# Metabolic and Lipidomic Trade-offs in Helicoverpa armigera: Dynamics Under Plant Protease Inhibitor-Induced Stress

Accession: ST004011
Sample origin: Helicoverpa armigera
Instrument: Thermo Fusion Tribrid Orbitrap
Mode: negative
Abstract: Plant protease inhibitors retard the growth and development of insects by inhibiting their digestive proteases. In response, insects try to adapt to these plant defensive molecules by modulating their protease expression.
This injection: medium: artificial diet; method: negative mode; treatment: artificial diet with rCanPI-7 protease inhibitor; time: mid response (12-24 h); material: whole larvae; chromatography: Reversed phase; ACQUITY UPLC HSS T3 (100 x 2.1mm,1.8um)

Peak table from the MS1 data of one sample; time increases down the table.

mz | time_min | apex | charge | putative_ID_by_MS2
622.543 | 12.16 | 1.3e5 | 1 | C38H72NO5-
613.551 | 12.16 | 1.3e5 | - |
829.587 | 12.19 | 2.3e5 | - |
715.579 | 12.19 | 1.9e5 | 1 |
796.588 | 12.19 | 1.0e5 | 1 | C45H84NO8P [M-H]-
770.573 | 12.22 | 1.3e6 | 1 | PE 38:2, C43H82NO8P [M-H]-
778.618 | 12.22 | 3.8e5 | 1 |
600.515 | 12.25 | 2.7e5 | 1 |
842.637 | 12.25 | 1.5e5 | 1 | C47H88NO11-
838.558 | 12.25 | 1.1e5 | 1 |
740.563 | 12.28 | 5.4e5 | 1 |
966.569 | 12.28 | 2.6e5 | 1 |
819.626 | 12.31 | 1.1e6 | 1 |
818.595 | 12.31 | 8.3e5 | 1 |
1187.748 | 12.31 | 1.4e5 | 1 |
887.613 | 12.34 | 1.5e5 | 1 |
886.581 | 12.34 | 1.0e5 | 1 |
612.556 | 12.37 | 2.3e6 | 1 |
742.578 | 12.37 | 2.7e5 | 1 |
758.572 | 12.37 | 2.1e5 | 1 | PE 37:1, C42H82NO8P [M-H]-
789.615 | 12.40 | 1.0e6 | 1 | SM 37:1;O2, C42H85N2O6P [M+HCOO]-
642.570 | 12.40 | 4.7e5 | 1 | C38H76NO6-
609.560 | 12.40 | 3.5e5 | - |
796.550 | 12.40 | 3.4e5 | 1 |
698.596 | 12.40 | 2.5e5 | 1 | C41H80NO7-
654.569 | 12.43 | 2.0e6 | 1 | C39H76NO6-
801.615 | 12.43 | 8.7e5 | 1 | C43H85N2O6P [M+HCOO]-
666.569 | 12.43 | 6.1e5 | 1 | C40H76NO6-
831.620 | 12.43 | 2.7e5 | 1 |
644.541 | 12.43 | 1.5e5 | 1 |
624.559 | 12.46 | 1.1e6 | 1 | C38H74NO5-
636.559 | 12.46 | 9.1e5 | 1 | C39H74NO5-
869.602 | 12.49 | 1.4e5 | 1 | C45H87N2NaO10P-
798.565 | 12.49 | 1.1e5 | 1 | C42H82NNaO9P-
754.578 | 12.52 | 6.9e6 | 1 | C43H81NO7P-
822.565 | 12.52 | 1.1e6 | 1 |
730.577 | 12.52 | 1.0e6 | 1 |
844.608 | 12.52 | 4.5e5 | 1 | PC 37:2, C45H86NO8P [M+HCOO]-
890.552 | 12.52 | 2.9e5 | 1 |
757.584 | 12.52 | 1.3e5 | - |
958.539 | 12.52 | 1.1e5 | 1 |
821.641 | 12.58 | 3.1e5 | 1 |
656.585 | 12.61 | 1.3e6 | 1 | C39H78NO6-
626.574 | 12.61 | 4.0e5 | 1 | C38H76NO5-
646.556 | 12.61 | 1.0e5 | 1 |
756.591 | 12.64 | 4.1e6 | 1 | C43H83NO7P-
680.585 | 12.64 | 8.4e5 | 1 | C41H78NO6-
824.581 | 12.64 | 6.0e5 | 1 |
772.587 | 12.64 | 3.9e5 | - |
892.567 | 12.64 | 1.7e5 | 1 |
712.611 | 12.64 | 1.5e5 | 1 | C42H82NO7-
957.741 | 12.64 | 1.1e5 | 1 |
668.585 | 12.70 | 5.9e5 | 1 | C40H78NO6-
638.574 | 12.76 | 2.0e6 | 1 |
798.603 | 12.76 | 1.5e5 | 1 | PE 40:2, C45H86NO8P [M-H]-
628.545 | 12.76 | 1.3e5 | 1 |
832.609 | 12.79 | 6.4e6 | 1 |
900.596 | 12.79 | 1.1e6 | 1 |
806.593 | 12.79 | 4.6e5 | 1 |
845.639 | 12.79 | 4.0e5 | 1 |
833.636 | 12.79 | 2.0e5 | 1 |
968.583 | 12.81 | 3.4e5 | 1 |
816.614 | 12.81 | 2.5e5 | 1 | C44H86NO7P [M+HCOO]-
1036.571 | 12.81 | 1.2e5 | 1 |
822.581 | 12.81 | 1.0e5 | 1 |
803.630 | 12.87 | 2.2e6 | 1 | C44H88N2O8P-
871.617 | 12.87 | 4.0e5 | 1 | C45H89N2NaO10P-
670.601 | 12.87 | 4.0e5 | 1 | C40H80NO6-
939.604 | 12.87 | 1.6e5 | 1 |
640.590 | 12.90 | 1.1e6 | 1 | C39H78NO5-
682.600 | 12.90 | 8.8e5 | 1 | C41H80NO6-
726.627 | 12.90 | 5.1e5 | 1 | C43H84NO7-
749.589 | 12.90 | 3.9e5 | 1 | C52H77O3-
884.640 | 12.90 | 1.3e5 | 1 | PC 40:3, C48H90NO8P [M+HCOO]-
664.590 | 12.93 | 1.9e5 | 1 | C41H78NO5-
637.590 | 12.93 | 1.3e5 | 1 | C39H77N2O4-
652.590 | 12.96 | 2.6e5 | 1 |
933.741 | 12.96 | 1.1e5 | 1 |
858.624 | 13.00 | 1.3e6 | 1 | PC 38:2, C46H88NO8P [M+HCOO]-
959.757 | 13.00 | 2.5e5 | 1 |
758.608 | 13.03 | 4.4e5 | 1 |
926.611 | 13.03 | 2.2e5 | 1 | C48H90NNaO12P-
782.608 | 13.06 | 1.8e5 | 1 |
684.616 | 13.12 | 5.7e5 | 1 | C41H82NO6-
805.641 | 13.12 | 3.3e5 | 1 | SM 38:0;O2, C43H89N2O6P [M+HCOO]-
654.605 | 13.12 | 2.2e5 | 1 | C40H80NO5-
495.479 | 13.12 | 1.0e5 | 1 |
674.587 | 13.15 | 1.2e5 | 1 |
728.642 | 13.15 | 1.1e5 | 1 | C43H86NO7-
666.605 | 13.18 | 4.1e5 | 1 | C41H80NO5-
847.655 | 13.18 | 3.1e5 | 1 |
846.623 | 13.24 | 1.2e5 | 1 |
817.645 | 13.30 | 1.8e5 | 1 | SM 39:1;O2, C44H89N2O6P [M+HCOO]-
668.621 | 13.33 | 3.4e5 | 1 | C41H82NO5-
710.631 | 13.33 | 1.3e5 | - | C43H84NO6-
961.772 | 13.33 | 1.1e5 | 1 |
387.114 | 13.36 | 1.1e5 | 1 |
293.176 | 13.39 | 5.5e5 | 1 | C17H25O4-
829.645 | 13.39 | 1.7e5 | 1 | SM 40:2;O2, C45H89N2O6P [M+HCOO]-
588.898 | 13.54 | 3.1e5 | - |
656.885 | 13.66 | 1.8e5 | 1 |
724.873 | 13.66 | 1.1e5 | - |
646.857 | 13.66 | 1.1e5 | 1 |
860.639 | 13.75 | 3.6e5 | 1 | PC 38:1, C46H90NO8P [M+HCOO]-
831.660 | 13.75 | 1.5e5 | 1 |
520.910 | 13.95 | 4.3e5 | - |
886.654 | 14.11 | 1.5e5 | 1 | PC 40:2, C48H92NO8P [M+HCOO]-
510.881 | 14.17 | 2.0e5 | - |
374.906 | 14.17 | 1.9e5 | 1 |
578.869 | 14.17 | 1.7e5 | 1 |
442.894 | 14.18 | 2.3e5 | 1 |
306.919 | 14.18 | 1.9e5 | 1 |
238.932 | 14.21 | 9.9e4 | - |
452.923 | 14.24 | 5.8e5 | - |
384.935 | 14.24 | 5.3e5 | 1 |
248.960 | 14.25 | 3.2e5 | - |
975.806 | 15.06 | 1.2e5 | 1 |
306.919 | 15.51 | 1.4e5 | - |
432.866 | 16.12 | 1.2e5 | - |
500.854 | 16.15 | 1.5e5 | - |
376.904 | 16.24 | 1.1e5 | 1 |
568.841 | 16.48 | 1.8e5 | - |
570.838 | 16.48 | 1.1e5 | - |
638.826 | 16.48 | 1.1e5 | - |
444.892 | 16.54 | 1.6e5 | - |
502.851 | 16.57 | 1.0e5 | - |
238.932 | 16.66 | 1.5e5 | - |
706.814 | 16.66 | 1.0e5 | - |
772.804 | 16.72 | 1.1e5 | - |
374.907 | 16.75 | 3.3e5 | - |
306.920 | 16.87 | 2.8e5 | - |
510.882 | 16.90 | 5.2e5 | - |
308.917 | 16.90 | 9.8e4 | - |
636.829 | 16.96 | 1.7e5 | 1 |
704.817 | 17.02 | 1.6e5 | - |
580.867 | 17.38 | 1.7e5 | - |
442.895 | 17.41 | 4.6e5 | - |
512.879 | 17.47 | 1.6e5 | - |
